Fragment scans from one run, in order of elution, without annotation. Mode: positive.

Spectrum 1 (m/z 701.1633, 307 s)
- large (over 30%): 563.150 607.143 609.139 665.183 667.181 701.161
- medium (10 to 30%): 290.095 359.075 564.154 565.151 608.143 610.144 666.186 668.181
- small (up to 10%): 299.146 315.094 361.071 407.079 417.123 506.171 517.159 573.166

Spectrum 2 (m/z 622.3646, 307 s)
- large (over 30%): 620.282 622.360
- medium (10 to 30%): 126.127 182.123 237.151 267.113 267.170 282.167 351.184 367.216 509.303 619.277 619.336 619.789
- small (up to 10%): 138.133 338.190 359.214 419.185 444.302 562.321 601.717 620.501

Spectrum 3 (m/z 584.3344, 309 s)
- large (over 30%): 244.134
- medium (10 to 30%): 245.134 341.207 342.205
- small (up to 10%): 121.058 133.092 158.096 172.156 203.080 210.071 234.150 246.151 267.178 306.131 312.132 317.176 321.129 331.183 343.215 397.220 506.788 566.249

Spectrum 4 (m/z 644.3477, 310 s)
- large (over 30%): 644.346
- medium (10 to 30%): 572.285 641.314 642.320
- small (up to 10%): 107.047 171.121 233.028 238.095 264.099 301.173 356.180 360.218 376.181 392.226 402.205 418.165 419.169 419.206 446.662 573.293 573.342 640.313

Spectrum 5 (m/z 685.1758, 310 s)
- large (over 30%): 184.041 682.178 683.174
- medium (10 to 30%): 121.100 157.079 160.078 166.030 201.032 201.068 214.068 358.105 359.100 365.081 385.094 397.075 403.086 623.135 624.136 625.125 626.128 681.175
- small (up to 10%): 348.099

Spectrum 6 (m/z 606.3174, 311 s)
- large (over 30%): 606.313
- medium (10 to 30%): 355.158
- small (up to 10%): 134.101 158.992 216.139 241.192 244.139 266.114 267.114 274.139 347.179 370.187 374.185 460.279 478.292 505.937 506.197 508.205 532.320 559.356 578.711 604.269

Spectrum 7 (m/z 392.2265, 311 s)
- large (over 30%): 342.192 374.215 392.225
- medium (10 to 30%): 105.070 112.025 153.061 154.069 167.090 178.068 181.090 204.085 218.102 223.112 234.092 240.904 278.121 280.135 343.196 344.203 345.162 375.221 390.210

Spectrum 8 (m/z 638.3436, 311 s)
- large (over 30%): 638.339
- medium (10 to 30%): 355.160 568.295
- small (up to 10%): 146.114 194.072 209.998 217.094 245.136 279.167 306.168 337.152 356.165 357.172 412.206 448.035 472.237 532.217 543.294 568.254 569.263 569.306 623.260

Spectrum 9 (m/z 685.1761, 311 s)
- large (over 30%): 625.129 681.180 682.176 683.171
- medium (10 to 30%): 121.102 159.075 166.032 184.044 201.069 223.053 357.102 359.102 397.075 401.094 623.133 624.133
- small (up to 10%): 185.048 358.107 384.090 395.080 587.154 626.131

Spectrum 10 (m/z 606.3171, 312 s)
- large (over 30%): 606.313
- medium (10 to 30%): 355.162
- small (up to 10%): 134.095 160.077 234.108 266.113 273.123 274.145 318.130 341.207 346.166 356.164 438.698 498.227 499.236 507.206 532.318 559.278 574.234 593.378 603.221 603.272

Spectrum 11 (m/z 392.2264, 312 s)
- large (over 30%): 374.213 390.210 392.226
- medium (10 to 30%): 147.116 152.056 153.059 154.067 180.087 181.094 195.105 206.096 208.078 216.083 224.114 272.140 278.116 324.177 340.171 342.198 360.202 375.220 378.876

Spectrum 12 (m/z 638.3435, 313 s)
- large (over 30%): 638.341
- medium (10 to 30%): 306.171 355.164 417.158 569.255
- small (up to 10%): 160.976 222.103 260.176 431.222 441.193 477.283 479.368 489.208 521.309 526.037 526.210 538.272 539.266 568.249 568.301 571.258 590.250

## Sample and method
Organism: Cyanobacteria
Acquired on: maXis
Preparation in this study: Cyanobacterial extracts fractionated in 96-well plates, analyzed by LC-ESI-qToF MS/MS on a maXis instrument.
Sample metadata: method: LC-ESI-qToF MS/MS, maXis
Title: Cyanobacteria
